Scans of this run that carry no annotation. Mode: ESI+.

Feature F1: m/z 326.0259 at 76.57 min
266.989 : 1000
266.005 : 407
224.979 : 344
222.994 : 31
233.036 : 29
223.979 : 28
251.046 : 15
153.070 : 15
248.975 : 12

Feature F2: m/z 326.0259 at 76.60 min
308.304 : 1000
266.148 : 539
309.263 : 496
307.345 : 281
251.128 : 202
291.245 : 130
318.259 : 119
238.039 : 115
168.170 : 113
252.245 : 95

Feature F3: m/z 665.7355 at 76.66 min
609.439 : 1000
647.743 : 489
646.817 : 296
608.356 : 238
648.854 : 171
352.407 : 142
553.509 : 128
353.400 : 108
552.354 : 53
610.432 : 25

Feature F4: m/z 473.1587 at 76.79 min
417.219 : 1000
195.036 : 922
361.157 : 807
237.083 : 159
116.968 : 139
305.095 : 137
223.761 : 63
195.903 : 62
451.763 : 61
156.979 : 57

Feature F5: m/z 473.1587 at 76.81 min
417.294 : 1000
237.097 : 838
455.413 : 262
456.435 : 183
454.535 : 138
413.425 : 95
415.241 : 57
195.056 : 53
465.093 : 50
442.499 : 40

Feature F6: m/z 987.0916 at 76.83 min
970.077 : 1000
968.909 : 603
687.680 : 363
674.834 : 279
783.332 : 231
795.745 : 207
577.702 : 204
603.755 : 186
852.755 : 185
927.159 : 172

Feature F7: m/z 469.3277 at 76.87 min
451.470 : 1000
329.222 : 949
452.456 : 580
409.362 : 297
433.430 : 211
241.178 : 177
460.419 : 164
385.327 : 163
411.381 : 154
381.271 : 148

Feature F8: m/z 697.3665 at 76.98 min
680.536 : 1000
599.687 : 603
679.863 : 601
678.861 : 342
637.557 : 332
639.122 : 161
573.799 : 160
577.731 : 124
681.208 : 115
612.661 : 107

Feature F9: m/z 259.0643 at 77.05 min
241.244 : 1000
217.167 : 306
105.087 : 271
171.215 : 263
201.250 : 198
123.086 : 195
187.054 : 187
181.193 : 136
229.199 : 111
202.130 : 104

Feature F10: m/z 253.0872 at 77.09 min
211.128 : 1000
235.169 : 852
193.074 : 788
195.115 : 184
217.213 : 140
169.026 : 135
207.161 : 134
196.207 : 113
236.249 : 83
151.110 : 78

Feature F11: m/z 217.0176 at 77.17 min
199.101 : 1000
157.073 : 991
173.025 : 867
175.130 : 460
155.056 : 302
157.955 : 197
158.839 : 125
161.161 : 101
116.110 : 99
142.949 : 93

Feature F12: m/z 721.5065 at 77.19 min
184.047 : 1000
704.649 : 775
703.685 : 635
661.653 : 492
702.929 : 442
580.619 : 386
597.641 : 360
520.641 : 312
702.274 : 261
636.341 : 202

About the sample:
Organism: Homo sapiens
MS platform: LTQ Orbitrap Velos
Treatment: mock infection
Method: lipidomics, positive mode
Time: 0 hours
Material: Calu-3 2B4 cells
Project: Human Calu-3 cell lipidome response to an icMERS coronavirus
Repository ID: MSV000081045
